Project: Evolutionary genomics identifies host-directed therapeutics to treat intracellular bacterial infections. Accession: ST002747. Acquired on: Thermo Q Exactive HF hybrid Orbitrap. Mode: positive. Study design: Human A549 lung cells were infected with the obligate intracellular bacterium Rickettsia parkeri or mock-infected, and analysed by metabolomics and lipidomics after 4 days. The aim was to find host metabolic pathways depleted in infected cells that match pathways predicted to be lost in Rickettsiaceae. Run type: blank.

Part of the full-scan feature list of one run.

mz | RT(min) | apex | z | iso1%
807.6823 | 7.61 | 7.4e4 | - | -
767.6580 | 7.62 | 1.1e5 | - | -
239.2248 | 7.65 | 2.2e5 | - | -
1067.6436 | 7.65 | 1.3e5 | - | -
1168.7642 | 7.65 | 1.0e5 | - | -
619.5271 | 7.66 | 1.8e5 | 1 | 49
1084.6701 | 7.66 | 7.9e4 | 1 | 72
792.6707 | 7.67 | 9.3e4 | - | -
1154.7492 | 7.67 | 8.9e4 | 1 | 92
879.5328 | 7.67 | 1.8e5 | - | -
1068.6471 | 7.67 | 1.1e5 | 1 | 44
802.4097 | 7.67 | 8.0e4 | - | -
949.6113 | 7.67 | 7.4e4 | - | -
1169.7672 | 7.67 | 7.3e4 | - | -
413.2665 | 7.68 | 2.8e5 | - | -
576.5349 | 7.68 | 1.9e5 | 1 | 44
552.5351 | 7.68 | 1.3e5 | 1 | 46
337.2350 | 7.68 | 1.1e5 | - | -
797.4544 | 7.68 | 9.0e4 | 1 | 46
823.4699 | 7.68 | 1.6e5 | 1 | 46
884.4884 | 7.68 | 8.9e4 | 1 | 42
1295.3640 | 7.69 | 1.2e5 | - | -
315.2310 | 7.69 | 8.5e4 | - | -
398.1866 | 7.69 | 1.0e5 | - | -
880.5356 | 7.69 | 9.9e4 | - | -
828.4256 | 7.69 | 9.6e4 | - | -
1294.3633 | 7.69 | 9.2e4 | - | -
354.1603 | 7.70 | 1.4e5 | - | -
1335.3902 | 7.70 | 9.1e4 | 1 | 105
413.3237 | 7.70 | 7.1e4 | - | -
343.2621 | 7.71 | 1.4e5 | - | -
1296.3618 | 7.71 | 1.0e5 | 1 | 101
851.5008 | 7.71 | 8.6e4 | - | -
580.5664 | 7.71 | 7.9e4 | - | -
329.2466 | 7.71 | 2.0e5 | - | -
1337.3900 | 7.71 | 1.1e5 | 1 | 76
359.2402 | 7.71 | 7.6e4 | - | -
301.7903 | 7.75 | 1.6e5 | - | -
524.5402 | 7.76 | 1.1e5 | - | -
649.4653 | 7.77 | 8.0e4 | - | -
423.2830 | 7.77 | 2.4e5 | - | -
374.2536 | 7.77 | 8.1e4 | - | -
377.2295 | 7.78 | 1.5e5 | - | -
406.3292 | 7.78 | 8.1e4 | - | -
585.4490 | 7.78 | 8.0e4 | - | -
220.9345 | 7.78 | 7.4e4 | - | -
473.2646 | 7.79 | 1.9e5 | - | -
362.1937 | 7.79 | 9.7e4 | - | -
459.3541 | 7.79 | 3.9e5 | - | -
334.1987 | 7.79 | 1.9e5 | - | -
243.9416 | 7.79 | 1.7e5 | - | -
662.9484 | 7.79 | 7.4e4 | - | -
778.5899 | 7.80 | 3.7e5 | 1 | 59
846.4362 | 7.80 | 1.9e5 | 1 | 40
1509.7510 | 7.80 | 1.1e5 | 1 | 74
352.2459 | 7.81 | 1.2e5 | - | -
841.4813 | 7.81 | 1.1e5 | 1 | 45
654.6785 | 7.81 | 7.5e4 | - | -
309.2270 | 7.81 | 7.0e4 | - | -
302.3052 | 7.81 | 8.3e4 | - | -
301.7955 | 7.82 | 1.6e5 | - | -
794.4546 | 7.82 | 9.8e4 | - | -
331.2028 | 7.82 | 7.2e4 | - | -
460.3577 | 7.83 | 1.1e5 | - | -
474.2683 | 7.84 | 8.4e4 | - | -
301.7873 | 7.84 | 8.3e4 | - | -
484.3839 | 7.87 | 7.2e4 | - | -
830.4406 | 7.88 | 1.0e5 | - | -
301.7882 | 7.91 | 1.1e5 | - | -
552.5716 | 7.97 | 1.1e5 | 1 | 42
301.7922 | 7.97 | 1.4e5 | - | -
266.2438 | 7.98 | 7.9e4 | - | -
569.4330 | 8.00 | 1.2e5 | - | -
285.1308 | 8.01 | 2.1e5 | - | -
399.3082 | 8.01 | 9.7e4 | - | -
393.2975 | 8.03 | 8.7e4 | - | -
621.6293 | 8.05 | 1.2e5 | 1 | 47
906.2598 | 8.06 | 2.3e5 | 1 | 80
241.2219 | 8.07 | 9.2e4 | - | -
359.2403 | 8.07 | 8.3e4 | - | -
569.5621 | 8.08 | 8.8e4 | - | -
574.5172 | 8.09 | 7.6e4 | - | -
1410.4102 | 8.10 | 9.0e4 | 1 | 113
301.7950 | 8.11 | 1.3e5 | - | -
332.2904 | 8.12 | 2.7e5 | - | -
945.8096 | 8.14 | 7.8e4 | - | -
768.6712 | 8.14 | 1.0e5 | 1 | 78
280.1754 | 8.16 | 7.2e4 | - | -
361.2349 | 8.16 | 7.4e4 | - | -
301.7882 | 8.17 | 1.1e5 | - | -
706.7436 | 8.18 | 9.1e4 | 1 | 44
443.3344 | 8.20 | 9.7e4 | - | -
329.2467 | 8.25 | 1.7e5 | - | -
329.1570 | 8.25 | 1.9e5 | - | -
536.5768 | 8.26 | 1.1e5 | - | -
252.2280 | 8.26 | 7.1e4 | - | -
907.5642 | 8.27 | 8.0e4 | - | -
397.1833 | 8.29 | 4.5e5 | - | -
825.4858 | 8.30 | 8.7e4 | 1 | 58
647.5583 | 8.31 | 1.3e5 | - | -
385.2925 | 8.31 | 7.1e4 | - | -
648.5601 | 8.31 | 9.9e4 | - | -
830.4411 | 8.31 | 7.9e4 | - | -
413.3238 | 8.31 | 7.3e4 | - | -
851.5018 | 8.32 | 8.3e4 | 1 | 57
722.5080 | 8.32 | 3.8e5 | 1 | 36
354.1604 | 8.34 | 1.4e5 | - | -
751.6245 | 8.34 | 1.0e5 | 1 | 57
807.7386 | 8.34 | 8.1e4 | - | -
838.7283 | 8.34 | 7.8e4 | - | -
580.5665 | 8.34 | 7.3e4 | - | -
429.3189 | 8.34 | 7.3e4 | - | -
608.5981 | 8.35 | 7.7e4 | 1 | 64
457.3504 | 8.35 | 7.5e4 | - | -
398.1867 | 8.36 | 1.1e5 | - | -
565.6030 | 8.37 | 1.6e5 | 1 | 49
666.7224 | 8.37 | 7.1e4 | 1 | 54
668.6943 | 8.40 | 8.2e4 | - | -
552.5718 | 8.40 | 7.3e4 | - | -
374.2536 | 8.41 | 1.0e5 | - | -
1565.8137 | 8.41 | 9.9e4 | 1 | 61
1550.8446 | 8.42 | 4.3e5 | - | -
869.5131 | 8.42 | 8.1e4 | - | -
778.5899 | 8.42 | 3.1e5 | 1 | 46
352.2462 | 8.42 | 1.0e5 | - | -
874.4673 | 8.42 | 8.2e4 | 1 | 66
423.2832 | 8.43 | 1.9e5 | - | -
1551.8452 | 8.44 | 2.3e5 | 1 | 47
331.2029 | 8.44 | 8.7e4 | - | -
327.2013 | 8.44 | 8.3e4 | - | -
781.4598 | 8.45 | 3.0e5 | 1 | 43
377.2295 | 8.45 | 1.5e5 | - | -
334.1988 | 8.45 | 1.4e5 | - | -
362.1938 | 8.45 | 7.3e4 | - | -
459.3543 | 8.45 | 3.9e5 | 1 | 26
650.6455 | 8.45 | 1.0e5 | - | -
672.6270 | 8.45 | 8.0e4 | 1 | 54
553.5053 | 8.47 | 7.2e4 | - | -
301.7905 | 8.49 | 1.4e5 | - | -
521.4396 | 8.49 | 7.1e4 | - | -
858.4723 | 8.50 | 7.2e4 | - | -
492.4780 | 8.52 | 7.4e4 | - | -
757.6490 | 8.53 | 2.7e5 | 1 | 48
744.6546 | 8.53 | 2.1e5 | 1 | 42
982.2780 | 8.53 | 1.7e5 | 1 | 64
772.6850 | 8.53 | 1.4e5 | 1 | 56
1022.3054 | 8.53 | 1.0e5 | 1 | 74
981.2796 | 8.54 | 1.7e5 | - | -
980.2786 | 8.54 | 1.7e5 | - | -
301.7961 | 8.54 | 1.5e5 | - | -
732.6168 | 8.55 | 1.0e5 | 1 | 48
1021.3041 | 8.55 | 9.2e4 | - | -
594.6219 | 8.58 | 2.2e5 | - | -
589.5310 | 8.59 | 1.1e5 | - | -
457.3503 | 8.59 | 7.4e4 | - | -
595.6219 | 8.60 | 1.0e5 | - | -
443.3344 | 8.62 | 1.1e5 | - | -
580.6031 | 8.63 | 7.8e4 | - | -
361.2349 | 8.65 | 7.7e4 | - | -
712.6231 | 8.68 | 1.1e5 | 1 | 47
309.1308 | 8.68 | 1.1e5 | - | -
707.6674 | 8.68 | 8.2e4 | - | -
385.2925 | 8.68 | 7.8e4 | - | -
429.3189 | 8.70 | 7.4e4 | - | -
383.3310 | 8.73 | 1.5e5 | 1 | 31
722.5081 | 8.77 | 3.7e5 | - | -
759.7357 | 8.79 | 7.9e4 | - | -
369.3517 | 8.79 | 1.1e5 | 1 | 33
373.1838 | 8.80 | 7.4e4 | - | -
629.5033 | 8.80 | 7.0e4 | - | -
773.7514 | 8.82 | 7.0e4 | - | -
1560.4457 | 8.84 | 7.8e4 | 1 | 44
398.1868 | 8.85 | 1.2e5 | - | -
359.2404 | 8.85 | 8.8e4 | - | -
596.5920 | 8.86 | 9.1e4 | - | -
296.2197 | 8.86 | 2.1e5 | 1 | 19
354.1605 | 8.87 | 1.6e5 | - | -
301.7953 | 8.87 | 1.2e5 | - | -
399.3083 | 8.87 | 1.2e5 | - | -
569.4331 | 8.89 | 1.2e5 | 1 | 30
553.4595 | 8.89 | 8.6e4 | - | -
853.5173 | 8.90 | 1.1e5 | 1 | 47
301.7875 | 8.91 | 8.3e4 | - | -
329.2467 | 8.92 | 1.9e5 | - | -
858.4732 | 8.92 | 7.1e4 | 1 | 50
636.6293 | 8.94 | 7.4e4 | - | -
1096.3236 | 8.95 | 8.1e4 | 1 | 99
277.1799 | 8.95 | 7.1e4 | - | -
1054.2971 | 8.97 | 1.7e5 | - | -
1095.3231 | 8.97 | 7.9e4 | - | -
1055.2973 | 8.98 | 1.8e5 | - | -
1056.2959 | 8.99 | 2.0e5 | 1 | 51
295.1903 | 9.00 | 7.0e4 | - | -
459.3541 | 9.01 | 3.4e5 | 1 | 29
809.4907 | 9.01 | 2.8e5 | 1 | 46
583.5127 | 9.02 | 7.1e4 | - | -
830.4202 | 9.03 | 3.9e5 | 1 | 49
423.2830 | 9.03 | 1.5e5 | 1 | 22
779.5929 | 9.04 | 1.1e5 | - | -
594.6019 | 9.04 | 1.1e5 | - | -
